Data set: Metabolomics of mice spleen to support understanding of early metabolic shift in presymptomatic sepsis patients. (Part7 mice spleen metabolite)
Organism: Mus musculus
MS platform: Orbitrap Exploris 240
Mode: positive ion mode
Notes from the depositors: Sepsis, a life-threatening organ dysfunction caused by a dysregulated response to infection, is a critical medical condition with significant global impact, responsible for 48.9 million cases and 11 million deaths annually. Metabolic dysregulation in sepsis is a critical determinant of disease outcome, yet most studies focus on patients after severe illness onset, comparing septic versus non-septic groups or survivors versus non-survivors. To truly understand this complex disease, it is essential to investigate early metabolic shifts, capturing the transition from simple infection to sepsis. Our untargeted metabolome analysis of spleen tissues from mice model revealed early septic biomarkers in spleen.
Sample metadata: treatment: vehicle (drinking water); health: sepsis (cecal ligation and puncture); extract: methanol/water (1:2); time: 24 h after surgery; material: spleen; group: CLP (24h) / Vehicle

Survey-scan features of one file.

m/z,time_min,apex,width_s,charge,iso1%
702.838,6.54,2.7e5,3,-,-
694.603,6.54,2.6e5,3,2,75
569.403,6.54,2.4e5,2,-,-
694.852,6.54,2.4e5,3,2,80
528.883,6.54,2.4e5,3,-,-
702.588,6.54,2.2e5,3,-,-
856.440,6.54,2.0e5,3,3,172
665.846,6.54,1.8e5,3,2,117
674.332,6.54,1.6e5,3,-,-
99.044,6.54,1.6e5,6,-,-
449.239,6.54,1.5e5,3,-,-
471.222,6.54,1.4e5,3,-,-
551.688,6.54,1.3e5,3,-,-
486.255,6.54,1.3e5,3,-,-
274.176,6.56,5.5e5,3,-,-
372.202,6.56,4.1e5,3,-,-
381.724,6.56,2.8e5,3,-,-
195.088,6.56,2.3e5,3,-,-
631.716,6.56,1.8e5,3,3,121
608.822,6.56,1.7e5,3,-,-
418.265,6.56,1.7e5,3,-,-
285.124,6.57,8.4e5,3,-,-
164.074,6.57,5.1e5,3,-,-
320.160,6.57,3.1e5,3,-,-
347.171,6.57,2.3e5,2,-,-
253.152,6.58,1.1e6,3,-,-
120.081,6.58,1.1e6,3,-,-
334.176,6.58,8.9e5,3,-,-
132.102,6.58,8.0e5,3,-,-
332.218,6.58,6.2e5,3,-,-
434.947,6.58,5.6e5,3,3,96
651.917,6.58,5.4e5,3,2,75
364.187,6.58,3.4e5,4,-,-
223.154,6.58,2.6e5,11,-,-
575.778,6.58,2.3e5,3,-,-
580.294,6.58,1.9e5,3,3,63
554.986,6.58,1.8e5,3,-,-
260.160,6.59,1.4e6,3,-,-
540.260,6.59,5.1e5,3,2,52
130.086,6.59,3.6e5,7,-,-
327.138,6.59,1.9e5,4,-,-
656.349,6.59,1.7e5,5,-,-
774.173,6.59,1.6e5,3,-,-
345.213,6.59,1.5e5,7,-,-
619.742,6.59,1.3e5,3,-,-
555.278,6.59,1.3e5,3,-,-
469.602,6.60,1.1e6,3,3,74
86.096,6.60,8.4e5,3,-,-
267.168,6.60,7.0e5,3,-,-
542.798,6.60,2.0e5,3,-,-
302.207,6.60,1.7e5,5,-,-
134.081,6.60,1.3e5,3,-,-
626.822,6.61,1.3e6,3,2,67
256.166,6.61,1.0e6,3,-,-
257.150,6.61,8.7e5,3,-,-
415.219,6.61,8.0e5,3,-,-
699.417,6.61,7.6e5,3,2,81
650.706,6.61,7.1e5,3,3,108
418.551,6.61,4.6e5,4,3,42
644.909,6.61,4.5e5,3,2,83
490.286,6.61,4.5e5,3,-,-
430.275,6.61,4.4e5,3,3,70
466.614,6.61,3.9e5,3,3,70
655.396,6.61,3.9e5,3,3,81
592.838,6.61,3.9e5,2,2,59
336.192,6.61,3.4e5,3,-,-
384.190,6.61,2.7e5,3,-,-
458.309,6.61,2.6e5,3,-,-
288.192,6.61,2.5e5,3,-,-
187.108,6.61,1.6e5,3,-,-
296.158,6.62,1.2e6,3,-,-
642.351,6.62,7.0e5,3,-,-
642.101,6.62,5.2e5,3,2,101
338.205,6.62,5.0e5,3,-,-
440.191,6.62,4.9e5,3,-,-
331.989,6.62,4.1e5,3,-,-
630.805,6.62,2.7e5,4,2,79
225.160,6.62,2.3e5,3,-,-
646.773,6.62,2.2e5,3,2,60
68.869,6.62,1.9e5,3,-,-
201.123,6.62,1.9e5,6,-,-
68.925,6.62,1.3e5,3,-,-
316.223,6.63,8.6e5,3,-,-
774.445,6.63,4.1e5,3,-,-
187.096,6.63,3.5e5,5,-,-
903.349,6.63,3.2e5,4,2,59
495.767,6.63,3.0e5,3,-,-
418.218,6.63,2.8e5,5,-,-
533.659,6.63,2.6e5,3,-,-
678.014,6.63,1.8e5,3,-,-
781.586,6.63,1.7e5,3,-,-
557.330,6.63,1.7e5,3,-,-
781.730,6.63,1.7e5,3,-,-
429.211,6.63,1.7e5,4,-,-
677.764,6.63,1.6e5,3,-,-
405.214,6.63,1.4e5,4,-,-
776.447,6.64,4.7e5,4,-,-
776.589,6.64,4.5e5,4,-,-
776.302,6.64,4.1e5,3,-,-
774.587,6.64,4.1e5,4,-,-
774.730,6.64,3.9e5,3,-,-
905.686,6.64,3.8e5,3,-,-
774.301,6.64,3.8e5,3,-,-
911.851,6.64,3.4e5,3,-,-
687.885,6.64,3.1e5,3,-,-
397.748,6.64,2.7e5,3,-,-
776.875,6.64,2.5e5,3,-,-
906.019,6.64,2.5e5,3,-,-
687.634,6.64,2.4e5,3,2,106
903.183,6.64,2.4e5,3,3,130
923.693,6.64,2.4e5,3,-,-
914.020,6.64,2.2e5,5,-,-
905.519,6.64,2.1e5,3,3,140
781.872,6.64,2.1e5,3,-,-
784.016,6.64,2.0e5,3,-,-
923.526,6.64,1.9e5,4,-,-
677.889,6.64,1.7e5,3,-,-
679.391,6.64,1.7e5,3,-,-
791.737,6.64,1.7e5,3,-,-
792.026,6.64,1.7e5,3,-,-
358.244,6.64,1.6e5,6,-,-
793.597,6.64,1.6e5,3,-,-
911.681,6.64,1.6e5,3,-,-
781.444,6.64,1.6e5,4,-,-
783.447,6.64,1.5e5,3,-,-
74.538,6.64,1.5e5,3,-,-
547.098,6.64,1.5e5,3,-,-
447.227,6.65,7.1e5,4,3,83
776.732,6.65,4.5e5,3,-,-
754.007,6.65,4.3e5,4,-,-
392.218,6.65,3.6e5,5,-,-
262.165,6.65,3.3e5,3,-,-
793.884,6.65,3.2e5,3,-,-
701.280,6.65,3.0e5,3,2,66
793.742,6.65,2.9e5,3,-,-
879.341,6.65,2.8e5,3,-,-
791.881,6.65,2.8e5,3,-,-
754.150,6.65,2.7e5,4,-,-
334.222,6.65,2.6e5,3,-,-
783.588,6.65,2.5e5,4,-,-
926.031,6.65,2.4e5,4,-,-
681.328,6.65,2.4e5,4,2,98
754.295,6.65,2.4e5,3,-,-
774.874,6.65,2.4e5,5,-,-
903.683,6.65,2.3e5,3,-,-
925.862,6.65,2.2e5,3,3,132
546.897,6.65,2.1e5,3,-,-
887.837,6.65,2.0e5,3,-,-
74.483,6.65,1.9e5,3,-,-
913.853,6.65,1.9e5,2,3,105
158.027,6.65,1.8e5,183,-,-
199.126,6.65,1.8e5,21,-,-
887.674,6.65,1.6e5,3,-,-
783.876,6.65,1.6e5,4,-,-
791.595,6.65,1.4e5,3,-,-
328.223,6.67,1.4e6,3,1,18
674.321,6.67,1.2e6,4,2,75
430.302,6.67,1.1e6,3,-,-
690.289,6.67,8.6e5,4,2,82
73.704,6.67,8.1e5,3,-,-
631.844,6.67,7.9e5,3,2,44
73.760,6.67,6.2e5,3,-,-
631.594,6.67,6.2e5,3,2,90
642.373,6.67,5.8e5,3,2,55
841.790,6.67,5.4e5,3,3,129
753.865,6.67,4.7e5,3,-,-
277.118,6.67,3.6e5,3,-,-
382.245,6.67,3.6e5,5,-,-
689.786,6.67,3.1e5,4,-,-
771.302,6.67,2.5e5,3,-,-
73.816,6.67,2.2e5,3,-,-
879.173,6.67,1.8e5,3,3,158
899.349,6.67,1.8e5,4,3,151
160.133,6.67,1.8e5,3,-,-
794.027,6.67,1.7e5,3,-,-
212.118,6.67,1.7e5,3,-,-
783.732,6.67,1.7e5,4,-,-
698.848,6.67,1.6e5,3,2,87
761.150,6.67,1.5e5,4,-,-
899.851,6.67,1.5e5,4,-,-
142.123,6.67,1.4e5,5,-,-
700.777,6.67,1.4e5,3,-,-
352.221,6.68,1.3e6,3,-,-
308.160,6.68,1.2e6,3,-,-
213.160,6.68,1.1e6,3,-,-
290.150,6.68,7.3e5,2,-,-
956.815,6.68,5.0e5,3,3,156
534.312,6.68,3.4e5,2,-,-
375.203,6.68,2.4e5,5,-,-
198.160,6.68,2.2e5,3,-,-
143.107,6.68,2.2e5,23,-,-
771.159,6.68,2.2e5,3,-,-
899.517,6.68,1.9e5,3,-,-
720.397,6.68,1.6e5,3,-,-
761.007,6.68,1.6e5,3,-,-
186.112,6.68,1.6e5,3,-,-
510.329,6.68,1.6e5,5,-,-
689.107,6.69,1.4e6,3,2,94
717.864,6.69,1.2e6,3,2,122
813.930,6.69,8.5e5,3,-,-
718.616,6.69,7.9e5,3,-,-
918.474,6.69,6.1e5,3,3,127
435.259,6.69,5.7e5,3,-,-
813.679,6.69,4.7e5,3,2,159
814.431,6.69,4.1e5,3,-,-
566.276,6.69,4.1e5,3,2,53
261.144,6.69,3.2e5,3,-,-
416.249,6.69,2.7e5,2,-,-
483.646,6.69,2.2e5,7,3,85
720.145,6.69,2.1e5,3,-,-
159.092,6.69,1.5e5,3,-,-
253.116,6.69,1.4e5,5,-,-
160.076,6.70,7.4e5,3,-,-
267.134,6.70,6.0e5,3,-,-
185.128,6.70,5.4e5,3,-,-
157.133,6.70,4.7e5,3,-,-
255.110,6.70,4.3e5,3,-,-
710.906,6.70,4.2e5,3,2,83
257.068,6.70,1.9e5,3,-,-
480.251,6.71,7.0e5,3,2,55
336.138,6.71,3.5e5,3,-,-
267.180,6.71,3.4e5,4,-,-
366.202,6.71,1.9e5,3,-,-
165.091,6.71,1.8e5,5,-,-
373.187,6.71,1.4e5,3,-,-
506.317,6.71,1.3e5,2,-,-
257.149,6.72,1.2e6,3,-,-
275.160,6.72,9.5e5,3,-,-
664.105,6.72,6.0e5,3,-,-
237.123,6.72,4.4e5,3,-,-
167.107,6.72,4.1e5,9,-,-
412.209,6.72,3.1e5,3,-,-
419.209,6.72,2.4e5,3,-,-
73.065,6.72,2.3e5,7,-,-
527.314,6.72,2.0e5,2,-,-
884.803,6.72,1.8e5,3,3,117
554.811,6.72,1.3e5,3,-,-
275.113,6.73,7.6e5,6,1,12
378.202,6.73,7.0e5,3,-,-
582.786,6.73,6.4e5,3,2,62
259.105,6.73,4.0e5,3,-,-
240.180,6.73,2.3e5,3,-,-
309.181,6.73,2.3e5,3,-,-
285.122,6.73,2.1e5,5,-,-
578.338,6.73,1.9e5,3,-,-
229.154,6.73,1.5e5,4,-,-
649.380,6.74,5.3e5,3,2,64
318.181,6.74,4.9e5,3,-,-
186.149,6.74,4.2e5,3,-,-
407.265,6.74,3.8e5,3,1,21
306.191,6.74,3.6e5,3,-,-
357.214,6.74,3.1e5,4,2,45
400.184,6.74,2.9e5,3,-,-
453.282,6.74,2.1e5,3,-,-
713.423,6.74,1.7e5,3,-,-
547.267,6.75,1.4e6,3,2,58
243.170,6.75,9.9e5,3,-,-
490.246,6.75,6.0e5,3,2,53
340.260,6.75,5.3e5,3,-,-
206.154,6.75,4.8e5,3,-,-
123.117,6.75,3.0e5,3,-,-
283.126,6.75,2.2e5,3,-,-
209.115,6.75,2.0e5,3,-,-
164.074,6.75,2.0e5,3,-,-
302.150,6.75,1.6e5,3,-,-
251.139,6.77,1.0e6,3,1,15
273.121,6.77,4.5e5,3,-,-
490.290,6.77,4.2e5,4,2,55
206.085,6.77,2.3e5,3,-,-
460.276,6.77,2.3e5,3,-,-
158.081,6.77,2.0e5,3,-,-
528.790,6.78,6.0e5,3,2,64
315.105,6.78,5.1e5,6,-,-
233.102,6.78,3.8e5,5,-,-
310.150,6.78,3.7e5,5,-,-
331.650,6.78,3.4e5,3,-,-
291.134,6.78,2.7e5,2,-,-
309.144,6.78,2.5e5,2,-,-
293.123,6.78,2.3e5,5,-,-
403.940,6.78,2.1e5,3,-,-
362.208,6.78,1.8e5,4,-,-
193.143,6.79,7.6e5,5,1,10
605.406,6.79,6.5e5,3,2,65
333.156,6.79,6.1e5,2,-,-
355.138,6.79,6.0e5,3,-,-
413.276,6.79,5.3e5,3,-,-
435.257,6.79,3.9e5,3,-,-
444.277,6.79,3.0e5,2,-,-
707.421,6.79,2.5e5,2,-,-
525.765,6.79,1.7e5,3,-,-
572.814,6.80,6.4e5,3,2,54
527.754,6.80,4.7e5,3,2,80
215.125,6.80,4.7e5,5,-,-
401.276,6.80,4.5e5,3,1,11
347.172,6.80,4.2e5,2,-,-
117.091,6.80,3.1e5,5,-,-
423.258,6.80,1.9e5,3,-,-
483.964,6.81,4.2e5,3,3,77
299.138,6.81,3.3e5,3,-,-
188.093,6.81,2.5e5,3,-,-
88.022,6.81,2.0e5,3,-,-
328.233,6.81,1.8e5,4,-,-
311.206,6.81,1.6e5,5,-,-
725.442,6.81,1.4e5,3,-,-
330.239,6.82,7.8e5,3,-,-
318.181,6.82,6.7e5,3,1,17
295.129,6.82,4.4e5,3,-,-
415.303,6.82,4.3e5,3,-,-
496.314,6.82,3.2e5,3,-,-
660.602,6.82,2.0e5,3,-,-
679.875,6.82,2.0e5,3,2,92
660.351,6.82,1.8e5,3,2,76
352.221,6.82,1.3e5,3,-,-
249.127,6.83,1.1e6,3,-,-
608.385,6.83,1.1e6,3,1,32
573.283,6.83,4.5e5,3,2,70
433.245,6.83,4.0e5,3,-,-
372.189,6.83,2.6e5,3,-,-
304.696,6.83,2.3e5,3,-,-
504.302,6.83,2.2e5,3,-,-
350.207,6.83,2.2e5,3,-,-
271.108,6.83,2.0e5,3,-,-
143.070,6.83,1.3e5,4,-,-
210.110,6.84,1.2e6,3,-,-
188.128,6.84,7.6e5,3,-,-
605.120,6.84,3.4e5,3,-,-
152.107,6.84,2.9e5,3,-,-
202.144,6.84,2.7e5,4,-,-
316.223,6.84,2.7e5,3,-,-
142.123,6.84,2.1e5,3,-,-
135.080,6.84,1.8e5,4,-,-
379.095,6.84,1.6e5,3,-,-
301.152,6.86,1.0e6,3,1,15
95.085,6.86,4.5e5,7,-,-
153.091,6.86,3.3e5,5,-,-
232.154,6.86,2.9e5,3,-,-
141.091,6.86,2.7e5,5,-,-
125.096,6.86,2.3e5,11,-,-
302.208,6.86,2.1e5,3,-,-
605.320,6.86,2.1e5,3,-,-
214.144,6.86,2.0e5,2,-,-
604.920,6.86,1.9e5,3,-,-
159.102,6.86,1.6e5,3,-,-
181.083,6.86,1.6e5,3,-,-
487.259,6.87,9.9e5,3,2,47
602.259,6.87,8.0e5,3,1,36
444.318,6.87,4.9e5,3,-,-
500.356,6.87,4.2e5,3,-,-
709.623,6.87,4.2e5,3,-,-
709.372,6.87,3.2e5,3,2,121
675.327,6.87,3.1e5,3,2,75
692.862,6.87,2.3e5,3,-,-
744.227,6.87,1.8e5,3,-,-
359.229,6.87,1.5e5,6,-,-
194.115,6.88,1.1e6,4,-,-
226.141,6.88,1.1e6,4,1,11
155.107,6.88,1.1e6,4,1,11
652.412,6.88,7.1e5,3,-,-
173.117,6.88,6.1e5,4,-,-
342.239,6.88,5.1e5,4,-,-
326.709,6.88,4.7e5,3,-,-
109.101,6.88,3.9e5,8,-,-
683.729,6.88,1.4e5,3,-,-
187.133,6.88,1.4e5,5,-,-
316.166,6.89,9.0e5,3,-,-
773.908,6.89,6.7e5,3,2,58
773.657,6.89,5.4e5,3,2,129
364.224,6.89,2.1e5,4,-,-
372.259,6.89,1.9e5,5,-,-
619.528,6.89,1.8e5,3,-,-
656.212,6.89,1.4e5,3,-,-
245.150,6.90,5.6e5,3,-,-
488.637,6.90,3.8e5,3,3,77
274.137,6.90,3.4e5,3,-,-
352.166,6.90,3.3e5,3,-,-
113.096,6.90,1.3e5,5,-,-
331.163,6.91,5.9e5,3,-,-
547.266,6.91,5.8e5,3,-,-
140.107,6.91,4.0e5,3,-,-
564.282,6.91,3.7e5,3,-,-
241.068,6.91,3.6e5,4,-,-
411.201,6.91,2.1e5,3,-,-
112.112,6.91,1.4e5,3,-,-
696.438,6.92,5.8e5,3,-,-
348.722,6.92,5.0e5,3,-,-
357.236,6.92,4.4e5,3,-,-
608.681,6.92,4.2e5,3,3,143
173.081,6.92,3.0e5,3,-,-
548.327,6.92,1.9e5,5,-,-
228.232,6.92,1.6e5,3,-,-
237.170,6.92,1.4e5,9,-,-
283.142,6.93,1.4e6,3,-,-
318.181,6.93,1.3e6,3,-,-
511.347,6.93,7.6e5,3,-,-
72.081,6.93,5.0e5,3,-,-
213.160,6.93,4.5e5,3,-,-
865.635,6.93,3.2e5,3,-,-
865.835,6.93,2.3e5,3,-,-
185.165,6.93,2.1e5,3,-,-
701.328,6.93,2.1e5,3,-,-
